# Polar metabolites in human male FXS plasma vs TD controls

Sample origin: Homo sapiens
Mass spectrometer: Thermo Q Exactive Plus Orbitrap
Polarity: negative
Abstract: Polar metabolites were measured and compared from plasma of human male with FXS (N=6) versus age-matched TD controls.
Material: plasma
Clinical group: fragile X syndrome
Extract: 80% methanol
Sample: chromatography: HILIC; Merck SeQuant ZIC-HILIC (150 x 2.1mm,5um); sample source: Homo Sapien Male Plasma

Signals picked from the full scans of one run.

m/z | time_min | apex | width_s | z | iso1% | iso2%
217.083 | 7.81 | 1.1e5 | 13 | - | - | -
164.071 | 7.81 | 1.1e5 | 36 | - | - | -
296.988 | 7.81 | 8.2e4 | 20 | - | - | -
154.050 | 7.81 | 6.8e4 | 14 | - | - | -
140.045 | 7.81 | 6.7e4 | 16 | - | - | -
337.134 | 7.81 | 7.5e4 | 10 | 1 | 12 | -
176.043 | 7.83 | 3.7e5 | 13 | - | - | -
292.016 | 7.83 | 2.7e5 | 10 | - | - | -
154.067 | 7.83 | 2.5e5 | 11 | - | - | -
295.102 | 7.83 | 1.7e5 | 9 | - | - | -
72.008 | 7.83 | 1.7e5 | 17 | - | - | -
406.005 | 7.83 | 1.4e5 | 12 | - | - | -
205.159 | 7.83 | 1.2e5 | 51 | - | - | -
138.055 | 7.83 | 8.1e4 | 6 | - | - | -
331.114 | 7.83 | 7.9e5 | 10 | 1 | 12 | 2
154.054 | 7.85 | 3.3e5 | 7 | - | - | -
328.028 | 7.85 | 2.7e5 | 13 | - | - | -
239.140 | 7.85 | 2.0e5 | 51 | - | - | -
94.983 | 7.85 | 1.3e5 | 11 | - | - | -
217.072 | 7.85 | 1.3e5 | 9 | - | - | -
316.115 | 7.85 | 1.1e5 | 16 | - | - | -
173.008 | 7.85 | 7.2e4 | 9 | - | - | -
140.034 | 7.85 | 6.8e4 | 6 | - | - | -
110.071 | 7.88 | 6.5e5 | 14 | - | - | -
137.035 | 7.88 | 5.7e5 | 18 | - | - | -
158.081 | 7.88 | 7.6e4 | 6 | - | - | -
94.991 | 7.88 | 7.5e4 | 6 | - | - | -
496.179 | 7.88 | 6.4e4 | 14 | - | - | -
387.994 | 7.90 | 7.4e4 | 13 | - | - | -
262.084 | 7.90 | 6.9e4 | 16 | - | - | -
258.062 | 7.90 | 7.8e4 | 11 | - | - | -
155.058 | 7.92 | 5.3e5 | 14 | - | - | -
139.983 | 7.92 | 2.5e5 | 16 | - | - | -
353.090 | 7.92 | 1.7e5 | 9 | 1 | 10 | -
215.044 | 7.92 | 1.1e5 | 6 | - | - | -
156.943 | 7.92 | 1.0e5 | 16 | - | - | -
136.039 | 7.92 | 9.7e4 | 26 | - | - | -
394.092 | 7.92 | 9.4e4 | 13 | 1 | 20 | -
376.082 | 7.92 | 9.4e4 | 16 | - | - | -
187.097 | 7.92 | 7.1e4 | 13 | - | - | -
100.984 | 7.92 | 6.9e4 | 17 | - | - | -
141.018 | 7.95 | 3.7e5 | 10 | - | - | -
196.072 | 7.95 | 3.6e5 | 16 | - | - | -
300.040 | 7.95 | 2.8e5 | 17 | 2 | 28 | -
180.059 | 7.95 | 2.5e5 | 18 | - | - | -
156.065 | 7.95 | 2.0e5 | 18 | - | - | -
110.975 | 7.95 | 1.8e5 | 44 | - | - | -
182.056 | 7.95 | 1.5e5 | 13 | - | - | -
153.030 | 7.95 | 1.4e5 | 21 | - | - | -
194.045 | 7.95 | 1.1e5 | 13 | - | - | -
154.000 | 7.95 | 8.2e4 | 7 | - | - | -
341.150 | 7.95 | 7.8e4 | 11 | - | - | -
372.151 | 7.95 | 7.0e4 | 14 | - | - | -
256.095 | 7.95 | 6.8e4 | 17 | - | - | -
268.083 | 7.95 | 6.5e4 | 11 | - | - | -
133.051 | 7.97 | 5.8e5 | 6 | - | - | -
78.966 | 7.97 | 4.4e5 | 74 | - | - | -
283.114 | 7.97 | 3.8e5 | 7 | 1 | 8 | -
164.082 | 7.97 | 1.8e5 | 18 | - | - | -
140.071 | 7.97 | 1.7e5 | 46 | - | - | -
242.052 | 7.97 | 1.6e5 | 26 | - | - | -
193.090 | 7.97 | 1.6e5 | 21 | - | - | -
183.067 | 7.97 | 1.5e5 | 6 | - | - | -
304.016 | 7.97 | 1.3e5 | 9 | - | - | -
255.047 | 7.97 | 1.3e5 | 14 | - | - | -
171.006 | 7.97 | 1.2e5 | 11 | - | - | -
180.041 | 7.97 | 1.2e5 | 11 | - | - | -
152.045 | 7.97 | 1.1e5 | 9 | - | - | -
187.006 | 7.97 | 1.1e5 | 17 | - | - | -
161.082 | 7.97 | 1.0e5 | 6 | - | - | -
304.027 | 7.97 | 9.5e4 | 7 | - | - | -
365.052 | 7.97 | 7.4e4 | 14 | - | - | -
310.126 | 7.99 | 5.3e5 | 10 | 1 | 14 | 5
169.097 | 7.99 | 4.7e5 | 20 | 1 | 14 | -
268.104 | 7.99 | 4.5e5 | 9 | - | - | -
173.957 | 7.99 | 3.4e5 | 37 | - | - | -
135.011 | 7.99 | 1.7e5 | 38 | - | - | -
349.162 | 7.99 | 1.6e5 | 13 | - | - | -
280.979 | 7.99 | 1.4e5 | 18 | - | - | -
72.016 | 7.99 | 1.3e5 | 18 | - | - | -
144.037 | 7.99 | 1.2e5 | 24 | - | - | -
89.036 | 7.99 | 1.1e5 | 10 | - | - | -
185.111 | 7.99 | 1.1e5 | 26 | - | - | -
212.065 | 7.99 | 8.9e4 | 6 | - | - | -
463.094 | 7.99 | 8.7e4 | 14 | 1 | 20 | -
209.066 | 7.99 | 8.5e4 | 6 | - | - | -
75.007 | 8.02 | 7.8e5 | 17 | - | - | -
148.990 | 8.02 | 3.9e5 | 18 | - | - | -
72.992 | 8.02 | 3.1e5 | 31 | - | - | -
116.927 | 8.02 | 2.2e5 | 44 | - | - | -
191.019 | 8.02 | 1.0e5 | 6 | - | - | -
473.240 | 8.02 | 8.6e4 | 17 | 1 | 25 | -
401.076 | 8.02 | 2.8e5 | 11 | - | - | -
282.034 | 8.02 | 1.5e5 | 12 | - | - | -
444.087 | 8.02 | 7.0e4 | 13 | - | - | -
283.030 | 8.04 | 5.3e5 | 13 | - | - | -
95.012 | 8.04 | 4.4e5 | 23 | - | - | -
118.979 | 8.04 | 3.9e5 | 17 | - | - | -
359.120 | 8.04 | 3.3e5 | 14 | 1 | 15 | -
298.990 | 8.04 | 2.5e5 | 18 | 1 | 8 | 6
221.012 | 8.04 | 2.5e5 | 16 | - | - | -
132.066 | 8.04 | 2.1e5 | 10 | - | - | -
139.006 | 8.04 | 2.1e5 | 20 | - | - | -
546.173 | 8.04 | 1.7e5 | 12 | - | - | -
227.115 | 8.04 | 1.7e5 | 9 | - | - | -
220.101 | 8.04 | 1.6e5 | 13 | - | - | -
88.042 | 8.04 | 1.1e5 | 6 | - | - | -
166.050 | 8.04 | 8.4e4 | 18 | - | - | -
300.120 | 8.04 | 7.6e4 | 17 | - | - | -
312.130 | 8.04 | 6.6e4 | 7 | - | - | -
317.000 | 8.04 | 6.5e4 | 11 | - | - | -
547.170 | 8.05 | 7.1e5 | 13 | 1 | 21 | 7
307.115 | 8.05 | 6.7e5 | 17 | 1 | 18 | 3
445.083 | 8.05 | 2.7e5 | 10 | 1 | 17 | -
438.985 | 8.05 | 1.8e5 | 14 | - | - | -
343.046 | 8.05 | 1.0e5 | 13 | - | - | -
83.013 | 8.07 | 5.0e5 | 33 | - | - | -
187.072 | 8.07 | 4.3e5 | 14 | - | - | -
360.011 | 8.07 | 3.0e5 | 13 | - | - | -
99.007 | 8.07 | 2.4e5 | 60 | - | - | -
239.023 | 8.07 | 2.4e5 | 14 | - | - | -
177.040 | 8.07 | 2.1e5 | 27 | - | - | -
120.995 | 8.07 | 2.0e5 | 23 | - | - | -
417.188 | 8.07 | 2.0e5 | 19 | - | - | -
383.065 | 8.07 | 1.6e5 | 11 | 1 | 17 | -
238.128 | 8.07 | 1.4e5 | 38 | - | - | -
182.031 | 8.07 | 1.2e5 | 11 | - | - | -
236.105 | 8.07 | 1.1e5 | 24 | - | - | -
238.108 | 8.07 | 1.1e5 | 44 | - | - | -
178.072 | 8.07 | 1.0e5 | 21 | - | - | -
138.019 | 8.07 | 8.1e4 | 10 | - | - | -
237.091 | 8.07 | 5.0e5 | 14 | 1 | 11 | -
322.114 | 8.07 | 1.2e5 | 8 | - | - | -
171.067 | 8.09 | 7.9e5 | 6 | - | - | -
124.050 | 8.09 | 5.2e5 | 4 | - | - | -
172.062 | 8.09 | 4.0e5 | 4 | - | - | -
133.040 | 8.09 | 2.4e5 | 6 | - | - | -
99.044 | 8.09 | 2.3e5 | 28 | - | - | -
227.104 | 8.09 | 2.2e5 | 17 | - | - | -
135.067 | 8.09 | 1.8e5 | 6 | - | - | -
180.033 | 8.09 | 1.7e5 | 20 | - | - | -
102.027 | 8.09 | 1.7e5 | 24 | - | - | -
188.093 | 8.09 | 1.2e5 | 6 | - | - | -
238.083 | 8.09 | 1.1e5 | 14 | - | - | -
239.065 | 8.09 | 1.0e5 | 7 | - | - | -
407.902 | 8.09 | 9.0e4 | 36 | - | - | -
294.179 | 8.09 | 9.0e4 | 31 | - | - | -
175.024 | 8.09 | 8.2e4 | 9 | - | - | -
141.018 | 8.11 | 3.5e5 | 10 | - | - | -
403.103 | 8.11 | 3.0e5 | 8 | - | - | -
356.150 | 8.11 | 9.0e4 | 14 | - | - | -
97.180 | 8.11 | 7.9e4 | 7 | - | - | -
398.005 | 8.11 | 7.5e4 | 17 | - | - | -
225.061 | 8.11 | 7.2e4 | 6 | - | - | -
136.039 | 8.11 | 6.3e4 | 9 | - | - | -
367.082 | 8.12 | 3.5e5 | 10 | 1 | 16 | -
229.072 | 8.12 | 6.9e4 | 21 | - | - | -
77.968 | 8.14 | 5.4e5 | 21 | - | - | -
167.043 | 8.14 | 4.9e5 | 18 | - | - | -
101.071 | 8.14 | 3.8e5 | 17 | - | - | -
128.053 | 8.14 | 3.6e5 | 17 | - | - | -
304.071 | 8.14 | 3.4e5 | 7 | - | - | -
124.001 | 8.14 | 2.7e5 | 11 | - | - | -
124.001 | 8.14 | 2.4e5 | 7 | - | - | -
335.095 | 8.14 | 1.6e5 | 11 | - | - | -
144.029 | 8.14 | 1.4e5 | 13 | - | - | -
108.011 | 8.14 | 1.2e5 | 14 | - | - | -
382.104 | 8.14 | 1.0e5 | 9 | - | - | -
78.973 | 8.14 | 1.0e5 | 24 | - | - | -
346.056 | 8.14 | 8.7e4 | 14 | - | - | -
457.168 | 8.14 | 8.0e4 | 11 | - | - | -
146.058 | 8.16 | 6.0e5 | 16 | - | - | -
80.964 | 8.16 | 5.6e5 | 33 | - | - | -
165.018 | 8.16 | 5.5e5 | 14 | - | - | -
87.044 | 8.16 | 3.3e5 | 31 | - | - | -
383.100 | 8.16 | 3.1e5 | 10 | 1 | 16 | 77
166.017 | 8.16 | 2.7e5 | 16 | - | - | -
320.027 | 8.16 | 2.0e5 | 14 | 1 | 11 | -
481.165 | 8.16 | 1.5e5 | 9 | 1 | 20 | -
475.147 | 8.16 | 1.1e5 | 9 | - | - | -
137.939 | 8.16 | 9.0e4 | 20 | - | - | -
137.023 | 8.16 | 8.7e4 | 28 | - | - | -
293.063 | 8.16 | 7.2e4 | 10 | - | - | -
459.170 | 8.16 | 1.5e5 | 10 | 1 | 27 | -
460.026 | 8.16 | 8.1e4 | 10 | 1 | 12 | -
382.048 | 8.18 | 3.7e5 | 10 | 1 | 10 | -
170.045 | 8.18 | 3.5e5 | 21 | - | - | -
397.005 | 8.18 | 3.0e5 | 17 | - | - | -
84.044 | 8.18 | 2.4e5 | 13 | - | - | -
94.976 | 8.18 | 2.0e5 | 7 | - | - | -
146.024 | 8.18 | 9.7e4 | 37 | - | - | -
252.100 | 8.18 | 8.8e4 | 9 | - | - | -
169.061 | 8.18 | 6.7e4 | 6 | - | - | -
286.060 | 8.19 | 3.0e5 | 9 | - | - | -
108.019 | 8.21 | 7.9e5 | 4 | - | - | -
125.034 | 8.21 | 7.4e5 | 11 | - | - | -
123.055 | 8.21 | 7.2e5 | 7 | - | - | -
81.044 | 8.21 | 6.5e5 | 7 | - | - | -
271.004 | 8.21 | 6.5e5 | 10 | - | - | -
198.078 | 8.21 | 6.5e5 | 4 | - | - | -
93.008 | 8.21 | 6.4e5 | 6 | - | - | -
189.077 | 8.21 | 6.3e5 | 6 | - | - | -
160.051 | 8.21 | 6.1e5 | 4 | - | - | -
82.040 | 8.21 | 6.0e5 | 7 | - | - | -
147.065 | 8.21 | 6.0e5 | 13 | - | - | -
162.066 | 8.21 | 5.8e5 | 6 | - | - | -
187.062 | 8.21 | 5.8e5 | 6 | - | - | -
95.024 | 8.21 | 5.6e5 | 6 | - | - | -
177.077 | 8.21 | 5.3e5 | 4 | - | - | -
110.035 | 8.21 | 5.2e5 | 6 | - | - | -
184.062 | 8.21 | 5.0e5 | 6 | - | - | -
202.073 | 8.21 | 4.6e5 | 6 | - | - | -
86.023 | 8.21 | 4.5e5 | 7 | - | - | -
173.082 | 8.21 | 4.5e5 | 4 | - | - | -
173.045 | 8.21 | 4.5e5 | 7 | - | - | -
146.071 | 8.21 | 4.5e5 | 4 | - | - | -
119.024 | 8.21 | 4.4e5 | 6 | - | - | -
125.006 | 8.21 | 4.1e5 | 13 | - | - | -
213.089 | 8.21 | 3.9e5 | 6 | - | - | -
210.078 | 8.21 | 3.7e5 | 4 | - | - | -
216.088 | 8.21 | 3.6e5 | 13 | - | - | -
138.066 | 8.21 | 3.6e5 | 6 | - | - | -
225.089 | 8.21 | 3.4e5 | 4 | - | - | -
190.073 | 8.21 | 3.3e5 | 6 | - | - | -
97.039 | 8.21 | 3.2e5 | 7 | - | - | -
214.073 | 8.21 | 3.1e5 | 4 | - | - | -
211.073 | 8.21 | 3.1e5 | 6 | - | - | -
135.029 | 8.21 | 3.0e5 | 11 | - | - | -
120.019 | 8.21 | 3.0e5 | 4 | - | - | -
200.056 | 8.21 | 2.9e5 | 16 | - | - | -
196.062 | 8.21 | 2.8e5 | 6 | - | - | -
94.029 | 8.21 | 2.6e5 | 40 | - | - | -
119.060 | 8.21 | 2.6e5 | 6 | - | - | -
159.029 | 8.21 | 2.5e5 | 46 | - | - | -
96.008 | 8.21 | 2.5e5 | 6 | - | - | -
147.029 | 8.21 | 2.5e5 | 41 | - | - | -
151.050 | 8.21 | 2.4e5 | 13 | - | - | -
99.019 | 8.21 | 2.4e5 | 6 | - | - | -
162.077 | 8.21 | 2.4e5 | 4 | - | - | -
160.062 | 8.21 | 2.4e5 | 6 | - | - | -
152.046 | 8.21 | 2.2e5 | 6 | - | - | -
112.039 | 8.21 | 2.2e5 | 48 | - | - | -
243.100 | 8.21 | 2.2e5 | 3 | - | - | -
125.003 | 8.21 | 2.1e5 | 14 | - | - | -
229.084 | 8.21 | 2.1e5 | 6 | - | - | -
241.084 | 8.21 | 2.0e5 | 5 | - | - | -
126.018 | 8.21 | 1.9e5 | 13 | - | - | -
203.056 | 8.21 | 1.9e5 | 7 | - | - | -
378.994 | 8.21 | 1.8e5 | 17 | - | - | -
176.057 | 8.21 | 1.8e5 | 4 | - | - | -
212.056 | 8.21 | 1.8e5 | 17 | - | - | -
228.089 | 8.21 | 1.8e5 | 7 | - | - | -
226.073 | 8.21 | 1.8e5 | 3 | - | - | -
230.104 | 8.21 | 1.6e5 | 4 | - | - | -
111.055 | 8.21 | 1.6e5 | 6 | - | - | -
239.105 | 8.21 | 1.6e5 | 5 | - | - | -
218.067 | 8.21 | 1.4e5 | 13 | - | - | -
232.084 | 8.21 | 1.4e5 | 4 | - | - | -
255.100 | 8.21 | 1.4e5 | 6 | - | - | -
432.130 | 8.21 | 1.4e5 | 9 | - | - | -
94.991 | 8.21 | 1.4e5 | 7 | - | - | -
269.116 | 8.21 | 1.3e5 | 4 | - | - | -
74.992 | 8.21 | 1.3e5 | 61 | - | - | -
244.084 | 8.21 | 1.3e5 | 5 | - | - | -
460.110 | 8.21 | 1.3e5 | 7 | - | - | -
230.067 | 8.21 | 1.2e5 | 8 | - | - | -
201.019 | 8.21 | 1.2e5 | 13 | - | - | -
223.073 | 8.21 | 1.1e5 | 6 | - | - | -
246.099 | 8.21 | 1.1e5 | 6 | - | - | -
251.105 | 8.21 | 1.0e5 | 6 | - | - | -
126.027 | 8.21 | 1.0e5 | 44 | - | - | -
253.084 | 8.21 | 1.0e5 | 18 | - | - | -
267.100 | 8.21 | 8.8e4 | 9 | - | - | -
227.068 | 8.21 | 8.8e4 | 4 | - | - | -
283.095 | 8.21 | 8.4e4 | 4 | - | - | -
231.099 | 8.21 | 8.3e4 | 4 | - | - | -
259.095 | 8.21 | 8.2e4 | 4 | - | - | -
240.100 | 8.21 | 7.8e4 | 4 | - | - | -
235.073 | 8.21 | 7.4e4 | 14 | - | - | -
228.100 | 8.21 | 7.4e4 | 4 | - | - | -
436.113 | 8.21 | 7.3e4 | 11 | - | - | -
222.078 | 8.21 | 6.8e4 | 4 | - | - | -
253.121 | 8.21 | 6.3e4 | 4 | - | - | -
438.116 | 8.21 | 6.8e4 | 10 | 1 | 23 | -
95.009 | 8.23 | 8.3e4 | 33 | - | - | -
100.984 | 8.23 | 8.2e4 | 9 | - | - | -
129.038 | 8.25 | 4.9e5 | 20 | - | - | -
273.008 | 8.25 | 1.9e5 | 10 | 1 | 21 | -
290.088 | 8.25 | 1.6e5 | 16 | 1 | 24 | -
377.946 | 8.25 | 1.0e5 | 12 | - | - | -
249.022 | 8.25 | 8.5e4 | 8 | - | - | -
148.014 | 8.25 | 7.2e4 | 11 | - | - | -
311.110 | 8.26 | 2.0e5 | 8 | - | - | -
259.057 | 8.26 | 8.9e4 | 14 | - | - | -
297.973 | 8.28 | 5.0e5 | 13 | - | - | -
299.098 | 8.28 | 1.8e5 | 10 | 1 | 9 | -
321.024 | 8.28 | 1.6e5 | 14 | - | - | -
145.013 | 8.28 | 1.1e5 | 9 | - | - | -
487.179 | 8.28 | 7.4e5 | 9 | 1 | 20 | 4
405.100 | 8.28 | 8.5e4 | 10 | - | - | -
384.046 | 8.28 | 6.9e4 | 10 | - | - | -
375.950 | 8.30 | 6.5e5 | 13 | 1 | 19 | -
114.018 | 8.30 | 6.2e5 | 13 | - | - | -
158.009 | 8.30 | 4.0e5 | 11 | - | - | -
190.035 | 8.30 | 3.9e5 | 10 | - | - | -
305.012 | 8.30 | 2.9e5 | 6 | - | - | -
174.954 | 8.30 | 2.9e5 | 13 | - | - | -
243.018 | 8.30 | 2.3e5 | 9 | - | - | -
453.928 | 8.30 | 2.2e5 | 11 | 1 | 35 | 17
156.943 | 8.30 | 1.1e5 | 9 | - | - | -
362.064 | 8.30 | 1.0e5 | 7 | - | - | -
185.111 | 8.30 | 9.1e4 | 13 | - | - | -
298.972 | 8.30 | 7.9e4 | 10 | - | - | -
299.969 | 8.30 | 7.5e4 | 10 | - | - | -
456.985 | 8.30 | 6.7e4 | 17 | - | - | -
435.917 | 8.30 | 6.3e4 | 11 | 1 | 20 | -
237.049 | 8.31 | 3.6e5 | 9 | 1 | 8 | -
382.989 | 8.31 | 6.5e4 | 7 | - | - | -
171.077 | 8.33 | 4.2e5 | 9 | - | - | -
139.006 | 8.33 | 2.6e5 | 14 | - | - | -
198.078 | 8.33 | 2.5e5 | 11 | - | - | -
216.064 | 8.33 | 2.3e5 | 7 | - | - | -
146.045 | 8.33 | 2.3e5 | 17 | - | - | -
103.002 | 8.33 | 1.9e5 | 11 | - | - | -
197.056 | 8.33 | 1.8e5 | 9 | - | - | -
473.163 | 8.33 | 1.8e5 | 6 | 1 | 17 | -
155.946 | 8.33 | 1.7e5 | 11 | - | - | -
135.055 | 8.33 | 1.5e5 | 7 | - | - | -
310.902 | 8.33 | 1.4e5 | 8 | - | - | -
484.880 | 8.33 | 1.4e5 | 7 | 1 | 27 | -
175.072 | 8.33 | 1.1e5 | 7 | - | - | -
78.973 | 8.33 | 1.0e5 | 9 | - | - | -
236.077 | 8.33 | 7.9e4 | 13 | - | - | -
165.066 | 8.33 | 7.2e4 | 9 | - | - | -
199.073 | 8.33 | 6.6e4 | 6 | - | - | -
557.184 | 8.33 | 7.8e5 | 4 | 1 | 22 | -
467.010 | 8.33 | 5.7e5 | 4 | 1 | 20 | 9
377.086 | 8.33 | 1.7e5 | 9 | 1 | 14 | 31
267.072 | 8.33 | 9.9e4 | 9 | - | - | -
236.056 | 8.33 | 9.8e4 | 17 | - | - | -
449.000 | 8.33 | 9.6e4 | 6 | - | - | -
544.988 | 8.33 | 8.2e4 | 4 | - | - | -
188.056 | 8.35 | 7.5e5 | 9 | - | - | -
193.035 | 8.35 | 6.3e5 | 10 | - | - | -
152.001 | 8.35 | 5.8e5 | 14 | - | - | -
170.996 | 8.35 | 5.4e5 | 43 | - | - | -
194.905 | 8.35 | 3.8e5 | 10 | - | - | -
191.019 | 8.35 | 3.2e5 | 13 | - | - | -
122.975 | 8.35 | 2.7e5 | 16 | - | - | -
266.089 | 8.35 | 2.2e5 | 11 | - | - | -
243.062 | 8.35 | 1.4e5 | 11 | - | - | -
103.998 | 8.35 | 1.3e5 | 43 | - | - | -
567.088 | 8.35 | 1.2e5 | 6 | - | - | -
371.022 | 8.35 | 1.1e5 | 4 | - | - | -
245.078 | 8.35 | 1.0e5 | 6 | - | - | -
180.033 | 8.35 | 9.3e4 | 11 | - | - | -
143.070 | 8.35 | 8.7e4 | 16 | - | - | -
144.066 | 8.35 | 8.4e4 | 11 | - | - | -
168.029 | 8.35 | 8.1e4 | 6 | - | - | -
466.869 | 8.35 | 7.9e4 | 7 | - | - | -
257.078 | 8.35 | 7.8e4 | 13 | - | - | -
408.899 | 8.35 | 6.8e4 | 23 | - | - | -
396.865 | 8.35 | 6.8e4 | 6 | - | - | -
195.905 | 8.35 | 6.5e4 | 7 | - | - | -
454.046 | 8.35 | 6.4e4 | 7 | - | - | -
411.090 | 8.35 | 6.4e4 | 7 | - | - | -
343.995 | 8.35 | 7.8e5 | 4 | 1 | 11 | -
297.153 | 8.35 | 5.2e5 | 7 | 1 | 19 | -
406.903 | 8.35 | 4.7e5 | 29 | - | - | -
339.200 | 8.35 | 4.6e5 | 9 | 1 | 21 | -
545.106 | 8.35 | 2.2e5 | 10 | 1 | 22 | -
336.899 | 8.35 | 1.8e5 | 5 | 1 | 21 | -
377.002 | 8.35 | 1.6e5 | 7 | - | - | -
293.045 | 8.35 | 1.3e5 | 4 | - | - | -
342.998 | 8.35 | 1.1e5 | 6 | - | - | -
431.001 | 8.35 | 1.1e5 | 4 | - | - | -
497.083 | 8.35 | 9.5e4 | 8 | - | - | -
299.025 | 8.35 | 9.1e4 | 6 | - | - | -
231.062 | 8.35 | 7.8e4 | 6 | - | - | -
290.100 | 8.35 | 7.2e4 | 3 | - | - | -
499.150 | 8.35 | 7.1e4 | 6 | - | - | -
485.134 | 8.35 | 6.3e4 | 7 | - | - | -
135.944 | 8.37 | 6.5e5 | 7 | - | - | -
265.148 | 8.37 | 2.9e5 | 38 | - | - | -
137.940 | 8.37 | 2.2e5 | 6 | - | - | -
232.028 | 8.37 | 2.1e5 | 7 | - | - | -
475.100 | 8.37 | 1.8e5 | 10 | - | - | -
254.067 | 8.37 | 1.6e5 | 10 | - | - | -
272.078 | 8.37 | 1.1e5 | 14 | - | - | -
111.055 | 8.37 | 1.1e5 | 7 | - | - | -
261.073 | 8.37 | 9.9e4 | 6 | - | - | -
154.086 | 8.37 | 7.8e4 | 9 | - | - | -
277.185 | 8.37 | 6.7e4 | 9 | - | - | -
505.041 | 8.38 | 1.9e5 | 6 | 2 | 45 | -
118.040 | 8.40 | 6.8e5 | 10 | - | - | -
157.051 | 8.40 | 6.0e5 | 6 | - | - | -
148.051 | 8.40 | 5.6e5 | 6 | - | - | -
171.067 | 8.40 | 5.5e5 | 10 | - | - | -
122.035 | 8.40 | 5.1e5 | 6 | - | - | -
175.062 | 8.40 | 3.7e5 | 9 | - | - | -
